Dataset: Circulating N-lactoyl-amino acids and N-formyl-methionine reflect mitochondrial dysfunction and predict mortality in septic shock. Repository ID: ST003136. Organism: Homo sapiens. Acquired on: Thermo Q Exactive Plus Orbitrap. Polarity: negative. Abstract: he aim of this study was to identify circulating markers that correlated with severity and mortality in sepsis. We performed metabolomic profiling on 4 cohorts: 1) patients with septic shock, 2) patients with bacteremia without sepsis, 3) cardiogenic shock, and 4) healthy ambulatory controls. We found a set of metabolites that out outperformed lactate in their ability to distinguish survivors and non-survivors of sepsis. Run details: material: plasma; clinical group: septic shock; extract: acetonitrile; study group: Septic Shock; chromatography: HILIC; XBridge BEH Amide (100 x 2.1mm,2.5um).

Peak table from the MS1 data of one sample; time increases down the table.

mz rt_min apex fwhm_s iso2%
469.208 1.94 9.9e4 15 -
711.340 1.94 9.6e4 9 -
342.186 1.94 9.0e4 13 -
325.188 1.94 8.7e4 13 -
78.818 1.94 7.0e4 6 -
411.120 1.94 6.9e4 12 -
457.171 1.94 6.4e4 13 -
187.007 1.94 5.2e4 7 -
509.169 1.94 4.6e4 8 -
126.020 1.94 4.3e4 13 -
155.002 1.96 9.5e5 34 -
119.035 1.96 4.9e5 38 -
188.072 1.96 2.5e5 19 -
412.219 1.96 2.0e5 14 -
117.019 1.96 2.0e5 13 -
221.067 1.96 1.1e5 13 -
197.043 1.96 9.2e4 15 -
353.210 1.96 7.6e4 12 -
134.047 1.96 6.0e4 17 -
731.317 1.96 5.6e4 14 -
145.041 1.96 4.8e4 44 -
189.040 1.96 4.6e4 10 -
271.094 1.96 4.0e4 9 -
482.050 1.96 4.0e4 8 -
162.020 1.96 3.5e4 14 -
413.240 1.98 1.1e5 12 -
183.066 1.98 8.7e4 23 -
745.284 1.98 7.5e4 14 -
349.574 1.98 6.8e4 15 -
354.386 1.98 5.3e4 10 -
561.313 2.00 6.1e5 19 -
341.181 2.00 4.5e5 14 -
179.035 2.00 4.2e5 20 -
78.706 2.00 4.0e5 12 -
453.086 2.00 3.6e5 10 -
456.245 2.00 2.5e5 16 -
103.004 2.00 1.3e5 13 -
369.213 2.00 1.2e5 16 -
353.113 2.00 8.9e4 9 -
606.342 2.00 8.7e4 17 -
457.265 2.00 8.7e4 13 -
227.129 2.00 6.4e4 10 -
533.202 2.00 6.1e4 7 -
293.139 2.00 5.8e4 27 -
297.155 2.00 5.6e4 9 -
88.417 2.00 5.0e4 28 -
459.245 2.00 4.4e4 12 -
371.193 2.00 4.0e4 9 -
87.045 2.02 4.8e5 10 -
885.548 2.02 8.5e4 10 -
519.292 2.02 7.7e4 15 -
368.192 2.02 6.7e4 15 -
415.218 2.02 6.5e4 10 -
163.051 2.02 5.7e4 10 -
123.056 2.02 4.8e4 22 -
376.146 2.02 4.0e4 10 -
121.029 2.04 8.6e5 5 -
113.097 2.04 6.6e5 8 -
89.025 2.04 5.5e5 39 -
715.315 2.04 2.0e5 26 -
115.043 2.04 2.0e5 10 -
115.044 2.04 1.4e5 12 -
85.029 2.04 1.4e5 9 -
177.122 2.04 1.2e5 12 -
115.044 2.04 1.1e5 8 -
102.020 2.04 6.4e4 10 -
118.041 2.04 6.2e4 35 -
244.932 2.04 6.0e4 8 -
116.934 2.04 4.7e4 33 -
130.051 2.04 3.5e4 7 -
353.179 2.06 9.1e5 28 -
151.040 2.06 3.4e5 17 -
78.917 2.06 2.6e5 5 -
75.009 2.06 2.1e5 12 -
147.045 2.06 2.0e5 14 -
167.071 2.06 1.7e5 14 -
353.086 2.06 1.4e5 14 -
299.639 2.06 1.2e5 19 -
544.298 2.06 1.2e5 19 -
74.025 2.06 8.9e4 76 -
124.051 2.06 6.4e4 13 -
556.352 2.06 6.0e4 6 -
221.129 2.06 5.0e4 14 -
287.706 2.06 4.9e4 6 -
112.040 2.06 4.8e4 20 -
352.939 2.08 3.2e5 8 -
117.019 2.08 3.1e5 16 -
433.112 2.08 3.1e5 15 -
92.035 2.08 2.9e5 14 -
189.004 2.08 2.8e5 14 -
71.014 2.08 2.2e5 13 -
500.272 2.08 2.1e5 16 -
353.388 2.08 1.9e5 13 -
95.025 2.08 1.8e5 116 -
353.203 2.08 1.6e5 25 -
377.603 2.08 1.5e5 14 -
373.607 2.08 1.4e5 13 -
649.365 2.08 1.2e5 20 -
125.036 2.08 1.1e5 19 -
519.224 2.08 1.0e5 14 -
